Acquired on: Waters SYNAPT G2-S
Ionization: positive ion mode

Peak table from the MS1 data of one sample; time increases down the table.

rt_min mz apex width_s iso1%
0.51 357.8407 7.2e2 23 -
0.51 218.8672 4.2e2 23 -
0.51 158.0030 1.5e2 23 -
0.63 291.8572 4.2e2 36 -
0.71 191.0770 2.8e3 20 -
0.71 110.0710 1.2e3 21 -
0.71 130.0863 5.3e2 16 -
0.90 171.1495 1.2e3 36 -
0.90 123.0559 9.2e2 15 -
0.98 190.9334 1.6e3 12 -
0.98 148.9333 1.3e3 23 -
0.98 128.9860 9.0e2 33 -
0.98 205.9870 6.4e2 28 -
0.98 107.9069 5.5e2 20 -
0.98 100.9912 4.5e2 33 -
1.04 354.1094 2.6e3 16 -
1.04 157.0830 2.2e3 16 -
1.04 159.0919 2.2e3 16 -
1.04 142.0659 2.2e3 16 -
1.04 130.0659 2.0e3 20 -
1.04 143.0729 2.0e3 16 -
1.04 215.9717 1.4e3 20 -
1.04 233.9821 1.2e3 20 -
1.04 143.0380 1.1e3 25 -
1.04 110.9759 8.6e2 20 -
1.04 157.9660 7.6e2 20 -
1.04 113.9402 7.5e2 20 -
1.04 154.9659 7.0e2 25 -
1.04 173.9616 6.5e2 20 -
1.04 197.9615 6.5e2 28 -
1.04 114.9672 5.0e2 44 -
1.04 144.9814 4.7e2 28 -
1.04 116.0706 4.5e2 25 -
1.04 185.8835 4.4e2 28 -
1.04 143.0019 4.0e2 20 -
1.04 219.0187 3.3e2 16 -
1.04 139.9559 2.9e2 40 -
1.04 254.9950 2.8e2 33 -
1.04 114.9476 2.3e2 33 -
1.10 195.0361 1.7e3 20 -
1.10 133.9284 1.3e3 25 -
1.10 158.9969 7.6e2 20 -
1.10 115.9569 5.5e2 20 -
1.10 126.9479 4.0e2 16 -
1.10 226.9107 3.3e2 40 -
1.10 169.9659 2.9e2 28 -
1.10 129.9352 1.8e2 20 -
1.18 112.9681 6.6e2 25 -
1.18 293.8565 6.3e2 16 -
1.18 139.0080 5.3e2 25 -
1.18 239.9381 4.2e2 28 -
1.18 205.0162 4.0e2 31 -
1.18 135.9268 3.0e2 25 -
1.18 274.9177 2.0e2 16 -
1.23 223.0947 2.2e3 12 -
1.23 111.9845 2.1e3 36 -
1.23 130.9793 1.7e3 33 -
1.23 156.0238 9.9e2 33 -
1.23 156.0096 9.6e2 36 -
1.23 118.9429 5.7e2 25 -
1.23 101.9651 4.9e2 41 -
1.23 253.9903 4.7e2 25 -
1.23 149.0229 4.1e2 36 -
1.23 174.9908 4.0e2 28 -
1.23 112.9888 3.9e2 36 -
1.23 347.9983 3.8e2 36 -
1.23 252.0115 2.8e2 28 -
1.23 144.9579 2.5e2 40 -
1.23 100.9685 2.0e2 40 -
1.23 211.9776 1.7e2 28 -
1.31 100.9322 8.6e2 59 -
1.31 218.8676 7.0e2 52 -
1.31 168.9250 5.0e2 49 -
1.31 193.1309 4.4e2 28 -
1.31 179.0633 4.2e2 36 -
1.31 270.0203 3.9e2 31 -
1.31 131.9874 3.5e2 31 -
1.31 136.9311 3.4e2 64 -
1.31 246.8616 3.1e2 28 -
1.31 155.9866 2.9e2 28 -
1.31 195.0997 2.2e2 16 -
1.31 172.0392 2.2e2 36 -
1.31 293.8533 1.9e2 56 -
1.31 145.9557 1.8e2 25 -
1.37 116.9746 7.8e2 36 -
1.37 156.9744 7.3e2 41 -
1.37 270.0225 7.1e2 41 -
1.37 182.0585 7.1e2 119 -
1.37 160.9646 5.8e2 49 -
1.37 266.1261 4.9e2 12 -
1.37 213.8888 4.0e2 69 -
1.37 273.8884 3.8e2 36 -
1.37 144.9931 3.1e2 31 -
1.37 105.9629 2.9e2 104 -
1.37 250.9905 2.7e2 28 -
1.37 210.9709 2.4e2 33 -
1.37 132.9038 2.3e2 41 -
1.37 202.8951 2.0e2 40 -
1.37 375.8513 1.9e2 44 -
1.37 162.9368 1.6e2 28 -
